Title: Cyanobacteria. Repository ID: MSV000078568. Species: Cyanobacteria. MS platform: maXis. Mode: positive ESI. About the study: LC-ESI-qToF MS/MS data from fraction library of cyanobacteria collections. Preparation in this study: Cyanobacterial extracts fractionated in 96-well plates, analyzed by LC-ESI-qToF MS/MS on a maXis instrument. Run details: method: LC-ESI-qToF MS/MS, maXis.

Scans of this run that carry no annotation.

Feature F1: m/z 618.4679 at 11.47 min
top, over 50%: 618.4672 390.2617 | high, 15 to 50%: 391.2633 372.2491 346.2700 207.0963 136.0365 | mid, 4 to 15%: 615.5065 447.3786 392.2732 347.2773 304.2661 292.1983 235.1348

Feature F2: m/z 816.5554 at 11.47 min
top, over 50%: 816.5582 | high, 15 to 50%: 814.5419 756.5398 362.1619 323.1142 | mid, 4 to 15%: 813.5505 759.4995 757.5370 379.1719 305.1035 283.1150 277.1068 259.0960 226.9485

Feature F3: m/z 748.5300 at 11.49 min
top, over 50%: 748.5345 | high, 15 to 50%: 711.3802 710.3889 709.3786 689.5120 688.5120 576.3840 228.0869 | mid, 4 to 15%: 746.8418 746.5459 693.3454 506.3473 294.9323 226.9537

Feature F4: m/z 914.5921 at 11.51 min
top, over 50%: 914.5957 | high, 15 to 50%: 855.6025 854.5732 418.1863 | mid, 4 to 15%: 911.7391 856.5884 565.2506 522.6129 439.5081 400.1727 382.1616 354.1666 226.9510 146.1187

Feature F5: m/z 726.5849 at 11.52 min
top, over 50%: 726.5904 685.4390 618.3956 252.8806 235.1007 226.9557 207.0637 | high, 15 to 50%: 700.5052 687.4341 666.5273 617.3746 515.3768 439.2668 279.0858

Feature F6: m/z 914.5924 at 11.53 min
top, over 50%: 914.5937 | high, 15 to 50%: 418.1819 | mid, 4 to 15%: 857.5862 856.6088 855.5780 854.5676 834.6068 742.4474 531.2930 430.9160 400.1745 378.1943 372.1756 226.9527

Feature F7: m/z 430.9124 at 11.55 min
top, over 50%: 226.9512 | high, 15 to 50%: 158.9626 | mid, 4 to 15%: 429.3797 394.2635 318.8671 228.9496 227.9547 226.7715 175.1060 172.9871 159.9674 145.0573 59.9474 54.9522

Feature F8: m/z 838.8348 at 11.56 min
top, over 50%: 226.9517 | high, 15 to 50%: 811.6174 770.8415 702.8622 634.8825 566.8839 430.9086 362.9240 158.9631 | mid, 4 to 15%: 835.5553 567.8792 335.2719 233.1152 228.9572

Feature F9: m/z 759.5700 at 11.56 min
top, over 50%: 759.5702 | high, 15 to 50%: 757.5671 756.5514 647.4504 430.9167 279.0887 226.9527 | mid, 4 to 15%: 695.5765 648.4579 542.3752 535.3243 533.8583 524.8603 273.1961

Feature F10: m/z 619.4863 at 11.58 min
top, over 50%: 235.1297 | high, 15 to 50%: 617.4261 390.2631 194.1285 136.0373 | mid, 4 to 15%: 584.8800 340.3571 311.2998 293.2047 291.1934 236.1305 207.0991 187.0266 158.9643

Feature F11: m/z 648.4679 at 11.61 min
top, over 50%: 535.3243 235.1309 211.0589 | high, 15 to 50%: 645.4853 536.3271 475.2985 423.1944 319.2259 318.1798 263.1601 226.9501 194.0526 193.0481 158.9633

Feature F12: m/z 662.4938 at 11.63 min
top, over 50%: 662.4937 | high, 15 to 50%: 550.3721 | mid, 4 to 15%: 659.4907 659.4437 551.3754 495.2680 438.2356 430.9156 420.3021 337.1583 336.1772 308.1874 226.9511 158.9652

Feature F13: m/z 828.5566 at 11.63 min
top, over 50%: 828.5552 | high, 15 to 50%: 768.5415 374.1589 | mid, 4 to 15%: 770.5535 769.5340 718.4423 658.4276 656.4161 334.1637 328.1571 300.1571 295.1159 288.1601 226.9496

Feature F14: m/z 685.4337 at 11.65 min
top, over 50%: 685.4371

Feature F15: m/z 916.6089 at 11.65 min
top, over 50%: 916.6086 | high, 15 to 50%: 914.5987 912.6472 856.5908 647.4467 580.2634 430.9108 400.1818 332.1854 321.1291 226.9489 | mid, 4 to 15%: 418.1864 363.1435 360.1810

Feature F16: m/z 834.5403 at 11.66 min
top, over 50%: 831.5825 226.9513 | high, 15 to 50%: 834.5501 832.5861 830.5711 773.5178 702.8635 362.9267 296.1166 295.1187 277.1097 259.0943 | mid, 4 to 15%: 720.4658 173.0781

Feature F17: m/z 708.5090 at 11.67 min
top, over 50%: 708.5098 664.4553 663.4517 495.2670 | high, 15 to 50%: 607.3890 551.3256 496.2673 439.2025 | mid, 4 to 15%: 706.5266 665.4586 608.3939 552.3304 497.2730 440.2045

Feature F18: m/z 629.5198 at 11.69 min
top, over 50%: 629.5206 | high, 15 to 50%: 627.4529 376.2480 290.2421 226.9548 213.0953 | mid, 4 to 15%: 626.5184 430.9105 377.2482 363.2896 362.2690 332.2523 253.0669 139.0771

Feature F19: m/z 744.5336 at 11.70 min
top, over 50%: 744.5343 742.5226 | high, 15 to 50%: 685.4304 633.4144 632.4108 630.3970 518.2748 | mid, 4 to 15%: 687.4405 572.4009 500.2949 460.2676 342.3013 334.1682 251.0935

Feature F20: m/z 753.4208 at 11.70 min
top, over 50%: 685.4372 | high, 15 to 50%: 711.3738 710.3853 709.3806 687.4332 686.4380 | mid, 4 to 15%: 753.4244 751.5171 750.5412 750.4986 713.3883 712.3746 704.4485 226.9529

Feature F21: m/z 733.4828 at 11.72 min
top, over 50%: 733.4860 730.5203 | high, 15 to 50%: 731.5263 688.4471 673.4657 430.9123 391.2797 294.1351 233.0807 226.9509 | mid, 4 to 15%: 689.4461 477.3194 279.0852 158.9638

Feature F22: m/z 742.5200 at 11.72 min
top, over 50%: 742.5226 | high, 15 to 50%: 635.3714 630.3973 575.3558 251.0919 | mid, 4 to 15%: 687.4973 687.4688 684.5163 631.4002 556.3253 518.2722 269.0924 233.0777 205.0899

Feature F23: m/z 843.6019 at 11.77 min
top, over 50%: 843.6058 | high, 15 to 50%: 226.9494 | mid, 4 to 15%: 841.5578 840.1063 784.5946 783.5692 703.8631 568.8962 567.8907 497.3430 494.5684 323.1531 296.8969 156.9931

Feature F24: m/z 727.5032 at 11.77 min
top, over 50%: 686.4373 685.4354 | mid, 4 to 15%: 687.4399 | low, up to 4%: 727.5097 688.4445

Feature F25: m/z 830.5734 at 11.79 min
top, over 50%: 830.5745 | high, 15 to 50%: 828.5602 334.1658 | mid, 4 to 15%: 771.5572 770.5476 769.5344 768.5395 719.4564 598.4085 332.1515 295.1174 288.1611 277.1058 226.9499

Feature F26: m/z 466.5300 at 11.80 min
top, over 50%: 466.5332 | mid, 4 to 15%: 464.5356 464.4959 464.2943 463.7717 411.1166 333.9792 284.8008 270.2859 242.2477 240.2716 227.0442 226.9489 209.1883

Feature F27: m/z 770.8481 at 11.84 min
top, over 50%: 663.4009 498.9007 226.9516 | high, 15 to 50%: 767.5015 566.8818 533.2709 430.9092 376.2513 362.9240 291.1976 158.9641 108.0792 | mid, 4 to 15%: 551.2872 294.9382

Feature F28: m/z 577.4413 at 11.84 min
top, over 50%: 577.4419 | high, 15 to 50%: 295.1927 | mid, 4 to 15%: 575.4203 574.5642 511.5577 404.2935 371.1623 270.9781 252.8672 237.1421 236.1356 235.1766 234.1613 223.1769

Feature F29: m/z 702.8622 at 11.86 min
top, over 50%: 498.9024 430.9140 362.9235 226.9511 | high, 15 to 50%: 694.2747 591.3887 479.2588 294.9378 158.9646 | mid, 4 to 15%: 663.4492 590.3772 431.9181 268.9688 227.9526

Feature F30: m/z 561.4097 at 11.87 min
top, over 50%: 561.4117 | high, 15 to 50%: 559.5152 559.3781 449.2835 235.1313 | mid, 4 to 15%: 558.5654 517.5012 478.5193 458.4076 401.2133 337.1682 220.9468 149.0563 110.1332

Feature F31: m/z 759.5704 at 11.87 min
top, over 50%: 759.5747 | high, 15 to 50%: 757.5558 728.0165 647.4468 544.3688 436.2655 362.9464 226.9538 | mid, 4 to 15%: 649.4014 646.4537 566.8780 537.3202 517.3091 151.9815

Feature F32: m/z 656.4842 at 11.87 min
top, over 50%: 656.4861 | high, 15 to 50%: 654.6091 653.5127 601.4386 549.3393 544.3636 489.3157 477.3172 463.3169 432.2392 420.8994 337.2021 258.1292 197.0890

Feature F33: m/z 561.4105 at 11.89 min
top, over 50%: 561.4131 | high, 15 to 50%: 559.5189 559.4205 | mid, 4 to 15%: 559.3810 558.5616 558.4457 525.3347 489.3691 236.1306 235.1289 226.9533 218.9193 208.9438 158.9652

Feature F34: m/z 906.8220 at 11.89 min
top, over 50%: 226.9509 | high, 15 to 50%: 904.6033 903.6183 903.5750 842.5761 770.8522 702.8714 634.8822 575.2581 572.3892 566.8969 430.9162 362.9253 | mid, 4 to 15%: 433.2358

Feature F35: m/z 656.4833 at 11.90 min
top, over 50%: 549.3391 437.2139 225.0748 | high, 15 to 50%: 656.4861 544.3605 489.3197 467.3392 377.1940 325.0916 226.0797 197.0829 179.0721 151.0744 | mid, 4 to 15%: 419.2001

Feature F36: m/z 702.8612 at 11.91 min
top, over 50%: 591.3773 430.9136 226.9507 | high, 15 to 50%: 702.8713 634.8969 567.8828 566.8834 498.8985 362.9280 332.2610 158.9635 | mid, 4 to 15%: 551.3226 479.2666 431.9240

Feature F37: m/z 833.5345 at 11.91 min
top, over 50%: 833.5382 831.5851 830.5767 295.1151 | high, 15 to 50%: 773.5139 702.8654 566.8925 288.1607 278.1085 259.0954 233.1197 226.9524 | mid, 4 to 15%: 277.1071 249.1123

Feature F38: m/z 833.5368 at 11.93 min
top, over 50%: 833.5421 831.5865 295.1187 277.1066 226.9498 | high, 15 to 50%: 830.5754 829.5765 702.8694 634.8944 566.8835 362.9309 296.1217 259.0930 249.1088

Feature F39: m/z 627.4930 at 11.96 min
top, over 50%: 627.4957 349.2003 | high, 15 to 50%: 624.6295 350.2023 226.9531 | mid, 4 to 15%: 563.4361 520.5781 451.3032 351.2018 340.3551 311.3000 284.8182 277.1982 106.9672

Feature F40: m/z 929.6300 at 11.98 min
top, over 50%: 929.6384 | high, 15 to 50%: 869.6149 868.5856 661.4626 372.1846 226.9507 | mid, 4 to 15%: 735.5306 662.4582 658.4989 563.3813 391.1963 326.1765 294.9368 158.9640

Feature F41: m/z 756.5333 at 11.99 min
top, over 50%: 756.5368 | high, 15 to 50%: 320.1480 | mid, 4 to 15%: 754.4148 753.5658 712.3834 696.5179 644.4196 640.0970 430.9188 362.9250 352.9079 302.1383 226.9550 158.9628

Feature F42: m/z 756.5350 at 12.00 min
top, over 50%: 756.5368 | high, 15 to 50%: 696.5182 | mid, 4 to 15%: 697.5151 647.4451 645.4208 644.4119 584.3926 472.2677 321.1481 320.1494 302.1391 292.1553 274.1451 256.1329

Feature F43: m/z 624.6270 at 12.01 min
top, over 50%: 624.6240 349.2002 | high, 15 to 50%: 622.6854 622.6172 621.4601 559.5160 523.6156 498.3468 369.2236 350.2074 311.2911 282.3125 226.9527 216.9182

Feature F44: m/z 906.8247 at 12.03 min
top, over 50%: 226.9535 | high, 15 to 50%: 904.5974 903.5941 842.5846 838.8381 770.8525 702.8717 634.8793 538.2524 498.8978 430.9086 362.9227 294.9373 158.9649

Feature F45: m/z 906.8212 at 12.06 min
top, over 50%: 226.9525 | high, 15 to 50%: 843.5848 770.8495 702.8702 634.8704 498.9074 362.9300 158.9657 | mid, 4 to 15%: 904.6361 904.5746 903.5662 842.5601 430.9172 294.9326

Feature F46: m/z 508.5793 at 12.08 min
top, over 50%: 508.5830 | mid, 4 to 15%: 506.5658 506.5245 492.5122 473.7202 467.0383 463.4666 457.7599 371.1616 362.9442 347.2458 317.2126 256.3110 228.1068

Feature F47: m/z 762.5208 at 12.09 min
top, over 50%: 762.5222 758.5425 | high, 15 to 50%: 760.5797 760.5511 759.5632 649.3760 647.4510 589.3704 522.5956 265.1075 247.0882 226.9506 216.9189 | mid, 4 to 15%: 237.1107

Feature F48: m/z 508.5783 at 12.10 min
top, over 50%: 508.5793 | mid, 4 to 15%: 506.5611 505.5563 459.2129 447.7444 403.3485 373.1653 365.3253 337.9807 301.8522 253.1425 226.9524 184.2070 109.0996

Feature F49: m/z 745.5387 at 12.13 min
top, over 50%: 709.3787 251.0912 | high, 15 to 50%: 745.5427 743.5264 742.5225 689.5005 688.5217 687.4735 666.5370 632.4105 576.3762 269.0973 233.0830 205.0843

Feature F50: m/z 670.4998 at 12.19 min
top, over 50%: 670.5026 | mid, 4 to 15%: 559.3789 558.3765 446.2494 | low, up to 4%: 668.6294 448.2492 447.2587 430.9144 428.2347 362.9264 334.1245 294.9400 226.9529 158.9620

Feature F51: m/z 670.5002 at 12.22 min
top, over 50%: 670.5013 | high, 15 to 50%: 558.3744 | mid, 4 to 15%: 559.3803 446.2528 | low, up to 4%: 668.6663 560.3858 447.2562 430.9076 429.2497 428.2402 362.9272 334.1252 226.9517 158.9601

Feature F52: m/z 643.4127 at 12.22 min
top, over 50%: 575.4265 | high, 15 to 50%: 576.4297 463.3017 | mid, 4 to 15%: 577.4373 346.2747 226.9496 177.0887 | low, up to 4%: 640.9620 640.4437 578.4280 465.3175 464.2918 351.1741 202.1252

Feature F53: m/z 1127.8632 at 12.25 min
top, over 50%: 575.4269 | high, 15 to 50%: 576.4309 | mid, 4 to 15%: 577.4341 | low, up to 4%: 1072.7526 956.6327 819.4620 812.6338 692.4297 481.2222 464.3026 463.3004 463.1921 401.1812 280.2277

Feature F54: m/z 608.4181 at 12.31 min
top, over 50%: 608.4233 | mid, 4 to 15%: 606.8767 606.6266 606.4101 605.3712 536.5647 532.5843 520.5638 404.9289 339.1599 315.1775 285.3020 282.3128 220.0540

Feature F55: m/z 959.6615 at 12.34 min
top, over 50%: 959.6672 957.6417 956.6467 418.1800 406.1809 | high, 15 to 50%: 901.5962 898.6286 788.3475 787.5217 367.1422 349.1248 339.1344 339.1087 337.0886

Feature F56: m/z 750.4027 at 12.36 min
top, over 50%: 709.3807 | high, 15 to 50%: 712.3785 711.3814 710.3848 | mid, 4 to 15%: 713.3850 694.3573 693.3508 251.0889 | low, up to 4%: 747.8463 746.8490 710.6943 709.5177 695.3981 653.3004

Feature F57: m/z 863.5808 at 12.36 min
top, over 50%: 863.5812 861.5678 | high, 15 to 50%: 803.5545 802.5402 367.1767 311.1134 305.0981 293.0994 265.1205 259.0950 | mid, 4 to 15%: 804.5712 447.9643 426.1836 291.0886

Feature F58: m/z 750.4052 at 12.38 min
top, over 50%: 711.3796 709.3815 | high, 15 to 50%: 712.3821 710.3842 | mid, 4 to 15%: 747.8455 695.3463 694.3498 693.3507 | low, up to 4%: 746.5234 713.3897 696.3443 685.4412 251.0865

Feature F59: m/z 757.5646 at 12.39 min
top, over 50%: 757.5681 | high, 15 to 50%: 713.3863 712.3741 645.4439 515.3860 | mid, 4 to 15%: 755.7727 696.5256 696.3610 649.3900 646.4507 561.3990 516.3798 432.2412 431.2512

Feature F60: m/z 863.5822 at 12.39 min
top, over 50%: 863.5798 861.5677 | high, 15 to 50%: 859.6112 802.5462 311.1130 293.1005 275.0878 261.1119 | mid, 4 to 15%: 801.5410 577.3000 305.0913 291.0860 265.1068 259.0880

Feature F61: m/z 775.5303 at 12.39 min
top, over 50%: 775.5317 | mid, 4 to 15%: 773.3575 664.7209 664.4071 663.4072 608.3253 523.6346 498.9058 438.8742 391.2620 368.2534 265.0729 221.0920 219.2463

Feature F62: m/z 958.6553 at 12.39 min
top, over 50%: 958.6591 956.6508 349.1309 | high, 15 to 50%: 902.6104 901.6465 901.5936 899.6020 898.6342 841.5928 495.5790 387.1627 367.1357 350.1280 285.1102

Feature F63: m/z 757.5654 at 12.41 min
top, over 50%: 757.5689 | high, 15 to 50%: 712.3785 515.3757 | mid, 4 to 15%: 714.3885 713.3882 645.4484 644.4044 584.3920 544.3683 516.3759 432.2390 431.2506 256.1393 226.9478

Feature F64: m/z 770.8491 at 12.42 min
top, over 50%: 566.8904 226.9537 | high, 15 to 50%: 663.4164 498.9344 498.8955 477.3103 473.0803 430.9092 418.0303 415.1056 363.9237 356.3773 290.2479 158.9645

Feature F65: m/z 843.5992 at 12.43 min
top, over 50%: 843.6082 | high, 15 to 50%: 783.5836 | mid, 4 to 15%: 841.6621 839.7607 784.5886 779.5484 775.5367 761.6050 671.4725 498.3348 430.9149 415.1626 305.1502 226.9493

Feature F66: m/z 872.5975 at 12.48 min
top, over 50%: 870.5988 593.2759 | high, 15 to 50%: 869.7486 831.2822 830.2971 594.2751 592.2620 591.7626 557.1370 430.9196 387.2282 226.9510 158.9625 | mid, 4 to 15%: 635.8274

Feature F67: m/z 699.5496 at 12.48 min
top, over 50%: 699.5513 430.9140 226.9508 158.9638 | high, 15 to 50%: 566.8965 431.9211 362.9275 291.1260 | mid, 4 to 15%: 629.7994 498.9002 460.3509 459.3421 311.2944 288.9172
